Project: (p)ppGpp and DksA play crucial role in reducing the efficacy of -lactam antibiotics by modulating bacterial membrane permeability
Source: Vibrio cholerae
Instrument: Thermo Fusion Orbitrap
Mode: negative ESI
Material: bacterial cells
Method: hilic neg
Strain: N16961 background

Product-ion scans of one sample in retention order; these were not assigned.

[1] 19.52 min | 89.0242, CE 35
```
> 51.560 [48]
> 51.921 [49]
> 53.294 [61]
> 56.694 [63]
> 57.400 [56]
> 75.198 [51]
> 89.024 [100]
```

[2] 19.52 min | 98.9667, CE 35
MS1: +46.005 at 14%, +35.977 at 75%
```
> 59.013 [29]
> 60.993 [100]
> 64.959 [22]
> 85.934 [22]
```

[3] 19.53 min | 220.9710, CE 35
```
> 59.013 [83]
> 78.031 [39]
> 166.983 [100]
> 183.837 [39]
> 195.777 [35]
```

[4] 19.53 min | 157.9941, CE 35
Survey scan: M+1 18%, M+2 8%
```
> 59.014 [100]
> 60.017 [27]
```

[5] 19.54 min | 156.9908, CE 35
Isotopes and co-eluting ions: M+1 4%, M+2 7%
```
> 59.014 [100]
```

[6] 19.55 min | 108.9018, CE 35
```
> 56.053 [54]
> 56.072 [50]
> 67.030 [100]
> 71.031 [54]
> 82.029 [77]
```

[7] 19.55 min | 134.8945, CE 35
```
> 55.001 [15]
> 59.013 [45]
> 99.925 [41]
> 134.894 [100]
```

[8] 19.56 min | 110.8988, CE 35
```
> 50.839 [80]
> 59.055 [83]
> 60.812 [86]
> 72.413 [84]
> 73.930 [95]
> 76.293 [100]
> 78.264 [78]
> 81.398 [90]
> 86.721 [88]
```

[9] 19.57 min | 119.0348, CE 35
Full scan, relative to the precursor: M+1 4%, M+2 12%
```
> 59.014 [100]
```

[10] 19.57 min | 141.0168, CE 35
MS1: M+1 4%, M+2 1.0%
```
> 59.014 [100]
```

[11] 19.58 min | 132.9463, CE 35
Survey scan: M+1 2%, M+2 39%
```
> 59.013 [100]
> 59.380 [17]
> 116.189 [21]
> 117.617 [16]
```

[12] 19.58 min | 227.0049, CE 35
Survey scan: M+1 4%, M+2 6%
```
> 59.014 [100]
> 148.972 [9]
> 166.983 [25]
```

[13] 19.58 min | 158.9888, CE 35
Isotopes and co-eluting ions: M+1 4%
```
> 59.014 [100]
> 61.018 [5]
```

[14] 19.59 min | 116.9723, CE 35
```
> 59.013 [100]
> 78.023 [22]
> 99.067 [22]
> 99.925 [78]
> 100.899 [30]
> 110.966 [22]
```

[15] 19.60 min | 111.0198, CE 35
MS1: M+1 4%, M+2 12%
```
> 50.885 [74]
> 60.316 [74]
> 64.348 [87]
> 64.929 [70]
> 79.822 [77]
> 81.559 [66]
> 82.371 [65]
> 103.060 [67]
> 111.019 [100]
```

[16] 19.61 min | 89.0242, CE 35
```
> 50.668 [43]
> 53.629 [40]
> 57.145 [50]
> 57.611 [45]
> 65.278 [43]
> 65.917 [41]
> 89.024 [100]
```

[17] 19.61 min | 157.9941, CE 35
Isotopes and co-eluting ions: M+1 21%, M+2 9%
```
> 59.013 [100]
> 60.017 [31]
```

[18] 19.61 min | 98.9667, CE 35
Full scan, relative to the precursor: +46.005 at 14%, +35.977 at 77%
```
> 51.098 [23]
> 53.186 [26]
> 55.449 [23]
> 59.013 [50]
> 60.993 [100]
> 80.426 [27]
```

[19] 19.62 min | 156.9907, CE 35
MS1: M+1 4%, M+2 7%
```
> 59.014 [100]
```

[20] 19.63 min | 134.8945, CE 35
```
> 51.036 [10]
> 53.039 [10]
> 59.013 [23]
> 99.925 [29]
> 134.894 [100]
```

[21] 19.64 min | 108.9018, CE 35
```
> 55.133 [48]
> 56.143 [39]
> 58.590 [42]
> 60.387 [47]
> 67.030 [100]
> 71.661 [41]
> 83.902 [44]
> 99.847 [51]
```

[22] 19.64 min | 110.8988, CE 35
```
> 57.943 [99]
> 70.472 [100]
> 74.925 [97]
> 100.697 [95]
```

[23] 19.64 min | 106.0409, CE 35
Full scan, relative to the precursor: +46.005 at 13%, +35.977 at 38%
```
> 58.992 [7]
> 59.014 [100]
> 60.017 [17]
> 65.014 [16]
> 97.010 [6]
> 106.041 [24]
```

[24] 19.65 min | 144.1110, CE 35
```
> 51.260 [71]
> 52.196 [76]
> 59.013 [100]
> 61.298 [62]
> 61.988 [100]
> 108.189 [73]
```

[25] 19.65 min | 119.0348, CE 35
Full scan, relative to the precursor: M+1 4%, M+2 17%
```
> 59.014 [100]
```

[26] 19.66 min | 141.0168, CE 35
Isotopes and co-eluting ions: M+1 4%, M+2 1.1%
```
> 59.014 [100]
```

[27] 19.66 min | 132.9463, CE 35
```
> 59.014 [100]
> 72.010 [13]
> 93.946 [14]
> 117.114 [14]
> 130.080 [14]
```

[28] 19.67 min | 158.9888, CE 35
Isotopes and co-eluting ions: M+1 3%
```
> 59.014 [100]
> 60.993 [4]
> 61.018 [5]
```

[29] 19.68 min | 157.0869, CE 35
```
> 59.014 [100]
```

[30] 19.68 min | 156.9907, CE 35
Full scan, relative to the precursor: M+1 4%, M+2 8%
```
> 59.014 [100]
```

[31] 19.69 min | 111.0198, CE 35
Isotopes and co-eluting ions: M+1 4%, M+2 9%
```
> 57.167 [74]
> 75.771 [90]
> 77.893 [73]
> 90.238 [71]
> 111.019 [100]
```

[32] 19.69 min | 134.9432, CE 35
```
> 53.313 [39]
> 59.013 [59]
> 61.477 [26]
> 69.712 [28]
> 97.281 [26]
> 99.925 [100]
> 107.472 [25]
> 115.265 [30]
> 128.250 [27]
```

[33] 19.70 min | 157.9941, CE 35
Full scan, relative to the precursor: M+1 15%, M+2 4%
```
> 59.014 [100]
> 60.017 [28]
```

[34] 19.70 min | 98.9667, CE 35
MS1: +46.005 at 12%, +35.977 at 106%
```
> 51.844 [22]
> 56.744 [21]
> 59.013 [47]
> 60.993 [100]
> 73.435 [23]
> 76.105 [25]
> 79.731 [32]
> 96.285 [22]
```

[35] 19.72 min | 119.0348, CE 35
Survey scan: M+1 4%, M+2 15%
```
> 59.014 [100]
```

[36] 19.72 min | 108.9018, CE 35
```
> 89.363 [79]
> 94.683 [100]
```

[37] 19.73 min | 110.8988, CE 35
```
> 51.193 [76]
> 53.797 [85]
> 55.184 [93]
> 58.695 [84]
> 72.531 [69]
> 73.402 [80]
> 73.762 [79]
> 77.060 [83]
> 91.788 [100]
> 96.059 [89]
> 105.447 [89]
```

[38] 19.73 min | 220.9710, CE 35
```
> 59.013 [100]
> 60.895 [33]
> 68.046 [34]
> 101.027 [37]
> 140.079 [35]
> 142.027 [33]
> 152.110 [36]
> 166.983 [97]
```

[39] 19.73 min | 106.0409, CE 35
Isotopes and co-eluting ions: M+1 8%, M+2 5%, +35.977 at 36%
```
> 59.013 [100]
> 60.017 [23]
> 65.014 [25]
> 106.040 [11]
```

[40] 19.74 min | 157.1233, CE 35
```
> 59.014 [100]
```
